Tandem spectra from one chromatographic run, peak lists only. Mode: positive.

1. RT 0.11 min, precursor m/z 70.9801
70.980 | 100%
56.966 | 58%
53.038 | 11%
55.067 | 4%

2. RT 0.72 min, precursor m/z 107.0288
107.029 | 100%
88.952 | 34%
88.994 | 19%
97.958 | 14%
77.016 | 9%
75.001 | 8%
60.986 | 8%
70.981 | 5%
78.995 | 5%
90.978 | 4%
74.932 | 4%
89.041 | 2%
93.010 | 2%
78.945 | 1%

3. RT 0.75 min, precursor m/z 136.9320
136.932 | 100%
118.922 | 27%
119.008 | 23%
118.953 | 21%
92.966 | 14%
100.933 | 12%
108.993 | 10%
90.949 | 9%
80.994 | 5%
101.009 | 5%
80.943 | 4%
86.957 | 3%
108.914 | 3%
89.000 | 3%

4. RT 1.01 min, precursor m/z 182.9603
164.972 | 100%
146.959 | 5%
164.927 | 4%
101.011 | 3%
165.053 | 3%
102.971 | 2%
80.993 | 2%
138.974 | 2%
136.935 | 2%
118.920 | 2%
146.939 | 1%
108.985 | 1%

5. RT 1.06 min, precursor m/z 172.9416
155.058 | 100%
136.931 | 34%
101.941 | 32%
128.949 | 27%
81.033 | 25%
108.984 | 15%
82.978 | 11%
84.962 | 11%
140.918 | 10%
154.970 | 7%
155.122 | 5%
155.104 | 3%

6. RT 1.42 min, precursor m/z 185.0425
185.039 | 100%
84.809 | 21%
126.003 | 17%
55.051 | 13%

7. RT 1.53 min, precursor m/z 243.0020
243.002 | 100%
80.948 | 73%
144.951 | 13%
198.099 | 7%
185.046 | 7%
94.878 | 1%
80.981 | 1%
177.785 | 1%

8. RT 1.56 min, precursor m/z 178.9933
118.974 | 100%
88.998 | 55%
62.982 | 51%
69.030 | 15%
119.052 | 12%
104.994 | 11%
120.120 | 7%
178.992 | 6%
119.030 | 4%

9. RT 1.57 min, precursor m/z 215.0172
98.917 | 100%
197.043 | 58%
73.027 | 37%
136.929 | 25%
84.963 | 21%
131.053 | 17%
215.020 | 16%

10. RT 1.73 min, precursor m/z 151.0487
151.048 | 100%
132.891 | 16%
134.065 | 11%
55.015 | 3%
132.990 | 2%
114.981 | 1%
134.106 | 1%

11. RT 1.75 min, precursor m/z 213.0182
80.948 | 100%
124.991 | 41%
170.022 | 24%
167.014 | 21%
110.079 | 16%
96.920 | 16%
194.888 | 15%
185.131 | 10%
97.039 | 7%
149.015 | 7%
84.962 | 6%
80.977 | 4%
181.002 | 3%

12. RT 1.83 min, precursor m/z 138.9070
80.948 | 100%
138.907 | 47%
120.944 | 5%
120.982 | 3%
101.007 | 3%
102.967 | 2%
80.978 | 1%
121.158 | 1%

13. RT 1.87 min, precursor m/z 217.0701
113.026 | 100%
126.997 | 81%
158.082 | 61%
180.907 | 49%
217.068 | 45%
96.960 | 26%
127.038 | 3%

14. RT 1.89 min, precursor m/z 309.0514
128.986 | 100%
173.012 | 79%
219.018 | 32%
135.004 | 31%
201.009 | 16%
100.990 | 12%
145.018 | 11%
174.992 | 10%
56.965 | 8%
164.981 | 8%
129.989 | 5%
146.996 | 3%
189.005 | 3%
218.930 | 3%

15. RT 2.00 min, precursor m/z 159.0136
113.010 | 100%
68.982 | 66%
136.932 | 24%
68.967 | 15%
69.019 | 15%
101.112 | 11%
80.949 | 11%
110.976 | 9%
114.090 | 9%
94.999 | 9%
98.985 | 8%
102.127 | 7%
56.963 | 6%
85.011 | 6%

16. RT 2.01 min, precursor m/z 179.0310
101.003 | 100%
133.026 | 62%
179.031 | 36%
88.952 | 17%
139.986 | 15%
107.010 | 13%
62.982 | 13%
70.981 | 13%
116.991 | 12%
92.992 | 11%
142.953 | 10%
115.004 | 9%
116.939 | 9%
104.983 | 7%

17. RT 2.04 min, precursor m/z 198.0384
101.949 | 100%
152.070 | 81%
198.034 | 60%
194.786 | 17%
101.981 | 7%

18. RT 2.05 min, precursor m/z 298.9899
298.990 | 100%
263.045 | 28%
164.931 | 21%
267.978 | 4%
219.047 | 2%
282.907 | 2%
102.127 | 2%
252.981 | 2%
262.995 | 2%
165.097 | 1%
280.949 | 1%
240.973 | 1%
281.017 | 1%
280.930 | 1%

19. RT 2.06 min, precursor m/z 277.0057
179.031 | 100%
142.949 | 61%
124.938 | 52%
133.025 | 38%
71.050 | 21%
164.932 | 18%
241.000 | 12%
97.075 | 8%
86.992 | 8%
241.015 | 8%
160.942 | 7%
62.981 | 7%
124.994 | 7%
148.990 | 7%

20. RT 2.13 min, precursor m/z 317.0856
317.087 | 100%
164.933 | 26%
136.932 | 24%
208.952 | 10%
185.040 | 9%
82.945 | 9%
80.950 | 9%
260.864 | 9%
309.935 | 7%
245.122 | 6%
62.981 | 6%
218.926 | 5%
197.043 | 5%
154.965 | 5%

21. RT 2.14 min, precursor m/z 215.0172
215.020 | 100%
156.071 | 90%
150.948 | 85%
136.935 | 67%
71.047 | 53%
168.980 | 50%
140.985 | 45%
84.956 | 44%
196.975 | 37%
62.981 | 36%
168.956 | 33%
200.058 | 23%
153.050 | 20%
196.905 | 18%

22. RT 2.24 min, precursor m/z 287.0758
287.076 | 100%
82.944 | 14%
204.911 | 11%
218.869 | 10%
126.972 | 8%
205.883 | 7%
189.888 | 5%
216.868 | 5%
220.947 | 5%
113.005 | 4%
241.177 | 2%
108.091 | 2%

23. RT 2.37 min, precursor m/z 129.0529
68.998 | 100%
110.979 | 13%
69.068 | 11%
87.006 | 10%
97.005 | 8%
111.008 | 8%
69.036 | 2%

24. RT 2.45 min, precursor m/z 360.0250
167.997 | 100%
254.036 | 25%
140.002 | 25%
124.991 | 22%
186.990 | 18%
168.981 | 15%
130.050 | 15%
228.017 | 13%
287.943 | 9%
126.972 | 9%
292.971 | 6%
295.956 | 6%
230.993 | 6%
140.981 | 5%

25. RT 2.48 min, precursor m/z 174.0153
174.016 | 100%
130.041 | 11%
147.020 | 3%
155.997 | 2%

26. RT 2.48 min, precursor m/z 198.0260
198.025 | 100%
170.031 | 17%
180.102 | 16%
152.016 | 10%
174.975 | 8%
153.985 | 6%
68.981 | 6%
130.049 | 2%
180.973 | 2%
180.170 | 1%

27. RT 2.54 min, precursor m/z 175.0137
128.986 | 100%
157.016 | 97%
157.047 | 96%
139.001 | 85%
156.980 | 79%
129.017 | 76%
69.035 | 68%
111.043 | 60%
111.004 | 46%
166.934 | 44%
147.029 | 33%
138.931 | 32%
156.959 | 24%
100.990 | 19%

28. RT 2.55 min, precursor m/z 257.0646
257.062 | 100%
206.915 | 55%
220.919 | 32%
211.058 | 22%
188.931 | 19%
188.903 | 15%
197.039 | 12%
218.864 | 11%
136.057 | 8%
197.149 | 5%

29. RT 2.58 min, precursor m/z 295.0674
159.029 | 100%
222.873 | 16%
172.936 | 10%
176.911 | 9%
114.923 | 9%
84.959 | 8%
220.869 | 8%
213.030 | 8%
191.004 | 7%
269.752 | 7%
132.985 | 6%
258.949 | 6%
118.123 | 6%
82.943 | 5%

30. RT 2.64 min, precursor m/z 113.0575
76.927 | 100%
64.999 | 36%
94.989 | 14%
95.023 | 13%
66.986 | 13%
76.997 | 11%
95.010 | 10%
95.984 | 7%
54.944 | 7%

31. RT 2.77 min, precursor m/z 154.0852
118.921 | 100%
154.088 | 100%
137.017 | 61%
109.052 | 47%
108.043 | 46%
127.050 | 41%
136.929 | 33%
111.038 | 31%
82.063 | 6%
137.891 | 5%
109.107 | 2%

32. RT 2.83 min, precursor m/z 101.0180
68.982 | 100%
55.018 | 31%
57.018 | 7%
69.012 | 3%
72.938 | 2%
55.046 | 1%

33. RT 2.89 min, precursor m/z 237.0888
237.088 | 100%
200.954 | 4%
190.988 | 3%
218.975 | 3%
218.942 | 3%
219.024 | 2%
204.914 | 2%
192.930 | 2%
202.984 | 1%
205.890 | 1%
198.029 | 1%
204.954 | 1%

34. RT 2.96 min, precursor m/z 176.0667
84.960 | 100%
176.070 | 72%
99.941 | 63%
149.924 | 61%
112.021 | 41%
122.956 | 37%
148.111 | 34%
58.995 | 30%
148.022 | 23%
84.043 | 23%
101.991 | 20%
86.007 | 18%
87.025 | 17%
130.033 | 17%

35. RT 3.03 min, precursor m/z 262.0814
206.869 | 100%
136.076 | 83%
216.032 | 69%
84.956 | 63%
226.900 | 47%
84.042 | 46%
197.991 | 40%
101.059 | 34%
221.888 | 31%
184.063 | 28%
244.107 | 21%
216.872 | 20%
164.928 | 18%
243.992 | 18%

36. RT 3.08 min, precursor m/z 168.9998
136.931 | 100%
118.920 | 38%
169.000 | 30%
151.086 | 24%
87.027 | 24%
89.007 | 14%
122.952 | 13%
123.914 | 12%
76.927 | 10%
85.009 | 9%
70.978 | 9%
150.987 | 8%
110.059 | 8%
58.995 | 8%

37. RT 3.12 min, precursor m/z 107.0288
107.028 | 100%
89.041 | 26%
77.019 | 8%
88.990 | 6%
93.010 | 5%
74.932 | 5%
88.952 | 5%
89.019 | 4%
77.042 | 1%
78.951 | 1%

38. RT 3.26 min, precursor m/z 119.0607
119.061 | 100%
68.983 | 51%
59.071 | 5%
60.939 | 5%
90.901 | 4%
101.006 | 4%
86.962 | 4%
88.997 | 4%
56.941 | 4%
84.962 | 3%
88.932 | 2%
92.050 | 2%
88.913 | 2%
69.012 | 1%

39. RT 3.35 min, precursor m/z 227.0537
110.059 | 100%
172.933 | 82%
227.052 | 74%
194.926 | 63%
84.960 | 47%
150.874 | 36%
164.977 | 28%
136.934 | 24%
133.906 | 19%
137.887 | 9%
133.927 | 3%
150.896 | 2%

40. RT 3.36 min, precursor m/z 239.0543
239.054 | 100%
220.897 | 8%
207.020 | 6%
188.906 | 6%
84.960 | 5%
206.886 | 5%
220.929 | 5%
207.053 | 4%
179.014 | 4%
165.057 | 3%
204.938 | 3%
221.023 | 2%
222.960 | 2%

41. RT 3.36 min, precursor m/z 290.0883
158.043 | 100%
148.992 | 98%
245.875 | 90%
258.896 | 72%
185.031 | 67%
290.086 | 63%
191.898 | 46%
75.046 | 45%
165.991 | 43%
232.972 | 39%
274.849 | 39%
282.949 | 38%
144.102 | 36%
99.042 | 35%

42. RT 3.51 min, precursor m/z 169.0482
169.047 | 100%
136.931 | 25%
146.042 | 4%
118.922 | 4%
151.038 | 3%
136.883 | 3%
132.888 | 2%
81.032 | 2%
137.022 | 1%
84.959 | 1%
136.997 | 1%
133.054 | 1%
123.005 | 1%

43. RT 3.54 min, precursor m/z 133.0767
133.077 | 100%
101.009 | 81%
68.982 | 12%
114.986 | 7%
88.968 | 6%
56.943 | 4%
100.933 | 3%
86.953 | 3%
55.003 | 3%
123.979 | 2%
123.918 | 1%
101.072 | 1%
101.060 | 1%

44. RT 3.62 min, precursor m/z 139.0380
94.029 | 100%
121.041 | 60%
120.926 | 32%
76.018 | 22%
102.947 | 15%
80.946 | 14%
121.004 | 12%
77.016 | 12%
95.033 | 8%
90.992 | 4%
121.093 | 1%
94.069 | 1%
76.046 | 1%

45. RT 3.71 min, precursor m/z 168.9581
136.932 | 100%
168.958 | 52%
151.037 | 33%
151.003 | 17%
133.037 | 14%
161.006 | 9%
123.003 | 7%
127.043 | 6%
137.019 | 5%
118.926 | 4%
124.993 | 4%
56.965 | 3%
136.884 | 3%
103.017 | 2%

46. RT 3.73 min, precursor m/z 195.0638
115.072 | 100%
138.036 | 82%
84.958 | 77%
163.891 | 55%
122.026 | 53%
96.060 | 50%
162.954 | 48%
135.045 | 40%
150.094 | 39%
87.942 | 38%
115.084 | 37%
120.081 | 35%
150.872 | 30%
177.033 | 29%

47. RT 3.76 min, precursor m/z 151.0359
151.037 | 100%
133.026 | 28%
132.959 | 15%
101.006 | 9%
122.952 | 9%
132.997 | 8%
118.982 | 8%
132.891 | 5%
86.957 | 4%
84.958 | 4%
104.934 | 4%
119.006 | 3%
130.962 | 3%
136.000 | 1%

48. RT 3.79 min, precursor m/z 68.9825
56.965 | 100%
56.997 | 3%

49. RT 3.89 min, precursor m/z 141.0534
76.928 | 100%
79.014 | 62%
122.941 | 36%
95.007 | 32%
90.979 | 28%
109.021 | 24%
123.056 | 23%
122.990 | 22%
122.915 | 21%
58.951 | 20%
92.989 | 20%
78.965 | 18%
98.055 | 18%
82.943 | 17%

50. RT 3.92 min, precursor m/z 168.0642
168.066 | 100%
136.931 | 24%
81.035 | 21%
150.042 | 10%
151.037 | 7%
103.996 | 5%
106.957 | 5%
135.961 | 4%
136.021 | 4%
133.035 | 4%
152.022 | 4%
151.902 | 3%
134.958 | 1%

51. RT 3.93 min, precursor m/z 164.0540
164.054 | 100%
101.939 | 23%
55.935 | 15%
88.970 | 8%
149.027 | 8%
121.083 | 6%
85.966 | 5%
122.061 | 5%
130.938 | 5%
110.977 | 4%
102.947 | 4%
148.024 | 4%
128.938 | 4%
73.947 | 4%

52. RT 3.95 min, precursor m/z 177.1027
177.104 | 100%
144.981 | 30%
130.966 | 28%
84.960 | 22%
144.911 | 12%
131.968 | 9%
127.008 | 9%
131.001 | 6%
158.953 | 4%
158.976 | 2%
164.852 | 2%
159.000 | 2%
145.024 | 1%
174.927 | 1%

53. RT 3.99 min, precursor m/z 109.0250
109.024 | 100%
76.929 | 36%
90.981 | 26%
79.015 | 8%
58.955 | 8%
91.019 | 6%
80.949 | 5%
76.997 | 4%
107.003 | 2%
76.974 | 1%
76.960 | 1%

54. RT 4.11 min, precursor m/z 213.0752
84.960 | 100%
142.028 | 62%
151.037 | 60%
213.075 | 57%
194.908 | 51%
150.965 | 50%
167.011 | 49%
134.942 | 46%
185.097 | 34%
56.964 | 32%
71.048 | 29%
55.931 | 25%
181.038 | 24%
116.932 | 22%

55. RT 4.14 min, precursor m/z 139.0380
74.930 | 100%
59.005 | 44%
91.034 | 40%
121.002 | 27%
120.952 | 19%
68.981 | 13%
77.015 | 8%
74.982 | 3%

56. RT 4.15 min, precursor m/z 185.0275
71.049 | 100%
122.968 | 49%
136.985 | 28%
68.982 | 17%
152.979 | 15%
139.027 | 15%
154.986 | 14%
166.960 | 13%
134.970 | 13%
141.056 | 11%
106.977 | 10%
58.065 | 10%
138.935 | 8%
95.033 | 7%

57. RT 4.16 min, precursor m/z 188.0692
188.072 | 100%
169.952 | 24%
150.969 | 21%
136.928 | 21%
130.065 | 18%
142.037 | 17%
71.045 | 16%
120.953 | 16%
96.078 | 14%
170.946 | 13%
127.006 | 12%
122.979 | 11%
174.878 | 8%
114.089 | 8%

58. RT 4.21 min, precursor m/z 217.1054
217.106 | 100%
185.032 | 11%
184.936 | 4%
198.940 | 3%
97.053 | 3%
198.912 | 3%
198.893 | 3%
185.002 | 2%
105.012 | 2%
184.984 | 2%
154.951 | 2%
144.996 | 2%
155.901 | 2%
94.067 | 2%

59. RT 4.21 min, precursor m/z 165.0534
165.052 | 100%
120.082 | 21%
132.957 | 4%
132.903 | 4%
88.969 | 3%
148.074 | 2%
133.029 | 1%
150.998 | 1%
147.042 | 1%
149.872 | 1%
146.960 | 1%

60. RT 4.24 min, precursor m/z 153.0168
88.953 | 100%
57.069 | 83%
120.954 | 80%
122.969 | 79%
84.958 | 70%
104.959 | 67%
75.004 | 59%
78.996 | 56%
110.046 | 37%
105.009 | 33%
96.042 | 26%
132.919 | 26%
97.047 | 21%
102.998 | 20%

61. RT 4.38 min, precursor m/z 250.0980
136.063 | 100%
178.902 | 15%
250.095 | 14%
204.142 | 13%
178.988 | 12%
176.068 | 9%
80.946 | 9%
211.923 | 8%
127.959 | 8%
162.128 | 6%
189.003 | 6%
211.004 | 6%
217.939 | 5%
116.068 | 5%

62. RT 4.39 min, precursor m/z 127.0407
109.025 | 100%
95.009 | 46%
108.954 | 34%
110.946 | 32%
76.998 | 19%
79.013 | 16%
94.972 | 15%
70.979 | 13%
91.983 | 10%
124.920 | 9%
94.900 | 4%
109.067 | 2%

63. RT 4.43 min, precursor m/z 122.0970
122.097 | 100%
105.069 | 25%
113.051 | 6%
89.908 | 3%
104.965 | 3%
80.048 | 2%
84.959 | 2%
90.978 | 1%
118.961 | 1%

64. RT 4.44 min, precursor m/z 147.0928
147.092 | 100%
114.988 | 19%
101.008 | 10%
68.983 | 7%
87.061 | 2%
86.990 | 2%
128.969 | 2%
90.932 | 1%
112.945 | 1%
115.153 | 1%
118.908 | 1%

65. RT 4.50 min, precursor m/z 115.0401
68.982 | 100%
55.053 | 49%
86.938 | 42%
58.956 | 29%
110.978 | 23%
81.952 | 23%
71.049 | 23%
69.031 | 19%
84.959 | 13%
59.048 | 10%
58.941 | 8%
56.963 | 8%
69.011 | 3%
55.080 | 3%

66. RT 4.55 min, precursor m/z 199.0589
120.954 | 100%
84.960 | 77%
166.959 | 76%
180.978 | 56%
150.962 | 45%
162.939 | 35%
71.049 | 31%
153.104 | 23%
93.000 | 23%
168.099 | 21%
148.949 | 18%
154.015 | 17%
104.958 | 16%
170.946 | 16%

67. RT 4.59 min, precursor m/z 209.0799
209.079 | 100%
70.067 | 49%
172.933 | 30%
144.917 | 25%
181.096 | 20%
150.054 | 14%
163.867 | 13%
191.120 | 11%
170.933 | 11%
163.014 | 11%
120.925 | 9%
80.947 | 8%
181.125 | 4%
146.917 | 3%

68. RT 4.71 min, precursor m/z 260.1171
260.117 | 100%
244.964 | 7%
228.069 | 7%
227.976 | 5%
250.989 | 5%
232.996 | 3%
193.840 | 2%
243.027 | 2%
241.892 | 1%
218.899 | 1%
210.826 | 1%
227.943 | 1%
228.941 | 1%
244.996 | 1%

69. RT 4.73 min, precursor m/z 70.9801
70.981 | 100%
50.000 | 5%
67.167 | 5%

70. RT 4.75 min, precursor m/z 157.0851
121.006 | 100%
120.952 | 86%
92.904 | 46%
74.931 | 42%
157.084 | 42%
98.983 | 37%
92.974 | 31%
82.963 | 6%
91.000 | 2%
92.998 | 2%

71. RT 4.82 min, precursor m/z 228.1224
228.126 | 100%
168.891 | 22%
195.940 | 17%
125.007 | 17%
125.057 | 12%
147.872 | 12%
196.042 | 11%
116.069 | 11%
210.005 | 10%
151.962 | 9%
164.023 | 8%
107.049 | 7%
118.988 | 6%
112.115 | 6%

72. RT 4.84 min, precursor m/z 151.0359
151.036 | 100%
118.987 | 20%
133.024 | 15%
132.902 | 13%
108.079 | 8%
87.942 | 7%
88.995 | 7%
103.013 | 7%
122.950 | 6%
106.959 | 5%
101.012 | 5%
84.959 | 4%
132.970 | 4%
91.032 | 3%

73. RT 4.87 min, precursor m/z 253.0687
253.071 | 100%
193.047 | 7%
234.872 | 6%
220.863 | 4%
191.946 | 4%
236.037 | 4%
234.899 | 4%
215.889 | 3%
234.949 | 3%
235.953 | 3%
230.057 | 2%
236.879 | 2%
221.019 | 2%
220.921 | 2%

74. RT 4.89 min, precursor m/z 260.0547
260.054 | 100%
227.940 | 11%
228.925 | 11%
242.009 | 8%
241.910 | 8%
226.987 | 8%
242.030 | 6%
60.054 | 6%
243.049 | 6%
242.075 | 4%
240.137 | 3%
242.865 | 3%
228.989 | 3%

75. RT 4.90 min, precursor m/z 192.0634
192.065 | 100%
160.018 | 8%
183.032 | 4%
149.095 | 3%
172.977 | 3%
144.038 | 2%

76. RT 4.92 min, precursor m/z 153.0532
88.953 | 100%
122.971 | 47%
104.956 | 38%
84.959 | 36%
116.933 | 31%
103.006 | 30%
95.085 | 30%
136.930 | 29%
79.015 | 27%
110.979 | 26%
75.002 | 22%
120.956 | 21%
105.009 | 18%
117.933 | 18%

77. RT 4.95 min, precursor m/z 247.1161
215.091 | 100%
247.113 | 40%
84.959 | 21%
214.916 | 14%
131.053 | 11%
183.917 | 7%
201.033 | 6%
61.085 | 6%
210.887 | 6%
197.003 | 6%
187.029 | 5%
211.000 | 5%
188.064 | 5%
170.926 | 5%

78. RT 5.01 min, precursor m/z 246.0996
246.100 | 100%
214.914 | 7%
229.991 | 7%
170.923 | 5%
182.938 | 5%
213.958 | 5%
230.014 | 3%
229.103 | 3%
60.081 | 3%
210.855 | 3%
214.037 | 2%
228.949 | 2%
229.009 | 2%
200.088 | 2%

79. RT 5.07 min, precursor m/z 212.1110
212.113 | 100%
139.916 | 30%
125.040 | 15%
179.985 | 15%
194.085 | 14%
124.006 | 12%
148.903 | 10%
162.020 | 6%
153.072 | 3%
152.066 | 3%
169.068 | 3%
196.866 | 3%
81.031 | 2%
195.076 | 2%

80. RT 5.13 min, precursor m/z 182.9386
182.940 | 100%
136.931 | 50%
151.033 | 34%
147.929 | 29%
165.053 | 27%
150.043 | 20%
166.920 | 19%
150.948 | 15%
166.014 | 14%
85.027 | 11%
138.994 | 8%
150.924 | 7%
150.883 | 6%
164.946 | 4%

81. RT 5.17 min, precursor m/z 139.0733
74.932 | 100%
120.953 | 20%
62.981 | 17%
130.986 | 14%
89.018 | 14%
77.016 | 14%
75.002 | 11%
95.061 | 11%
90.994 | 10%
92.997 | 10%
121.002 | 10%
59.008 | 9%
108.991 | 9%
88.953 | 8%

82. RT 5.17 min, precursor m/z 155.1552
73.076 | 100%
155.156 | 83%
95.008 | 77%
136.933 | 22%
90.903 | 21%
55.053 | 13%
84.961 | 11%
118.919 | 10%
122.930 | 9%
106.999 | 8%
69.068 | 8%
123.007 | 8%
85.063 | 8%
97.958 | 8%

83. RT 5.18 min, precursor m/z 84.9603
84.960 | 100%
53.966 | 16%
56.965 | 14%

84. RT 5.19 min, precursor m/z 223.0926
223.096 | 100%
205.065 | 63%
125.020 | 47%
190.940 | 46%
172.938 | 42%
84.960 | 35%
119.000 | 31%
75.001 | 29%
187.879 | 25%
136.941 | 22%
176.956 | 21%
127.004 | 19%
81.032 | 18%
136.074 | 18%

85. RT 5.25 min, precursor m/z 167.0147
120.954 | 100%
84.960 | 80%
88.953 | 65%
68.982 | 39%
121.076 | 32%
106.993 | 27%
121.065 | 26%
134.943 | 21%
122.945 | 19%
85.979 | 18%
122.059 | 16%
102.947 | 14%
106.974 | 14%
95.033 | 8%

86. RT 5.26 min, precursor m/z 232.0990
232.099 | 100%
134.020 | 7%
199.941 | 5%
57.031 | 5%
214.956 | 5%
199.910 | 3%
214.917 | 2%
165.043 | 2%
213.956 | 2%
199.984 | 2%
188.059 | 2%
186.015 | 2%
122.059 | 2%
214.012 | 1%

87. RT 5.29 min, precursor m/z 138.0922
138.091 | 100%
106.959 | 10%
119.983 | 10%
111.042 | 10%
102.968 | 8%
88.955 | 7%
124.002 | 6%
120.979 | 5%
121.956 | 2%
111.091 | 1%

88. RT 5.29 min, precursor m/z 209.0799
84.961 | 100%
209.080 | 88%
161.868 | 57%
163.081 | 52%
172.931 | 42%
94.066 | 41%
144.963 | 39%
177.015 | 34%
192.122 | 33%
178.888 | 32%
96.043 | 31%
166.142 | 28%
98.973 | 28%
125.062 | 22%

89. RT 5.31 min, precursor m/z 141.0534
76.930 | 100%
58.954 | 51%
79.014 | 40%
74.931 | 35%
125.027 | 23%
122.991 | 18%
123.044 | 15%
108.973 | 14%
112.977 | 13%
136.926 | 11%
108.951 | 6%
76.963 | 4%
68.984 | 3%

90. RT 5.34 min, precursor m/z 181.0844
84.960 | 100%
134.940 | 63%
123.042 | 28%
93.013 | 28%
162.933 | 17%
135.091 | 17%
134.980 | 15%
136.076 | 15%
116.974 | 12%
150.982 | 11%
164.042 | 11%
162.905 | 8%
118.948 | 6%
121.009 | 5%

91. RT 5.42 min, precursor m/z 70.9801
71.050 | 100%
70.980 | 12%
71.081 | 2%

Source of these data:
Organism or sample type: Mus musculus
Acquired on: 6545 Q-TOF LC/MS
Material: bronchoalveolar lavage fluid
Latitude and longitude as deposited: 40.00 N, 83.02 W
Treatment: IL-10 engineered extracellular vesicles
Extract: chloroform-methanol-water (1:3:1)
Health: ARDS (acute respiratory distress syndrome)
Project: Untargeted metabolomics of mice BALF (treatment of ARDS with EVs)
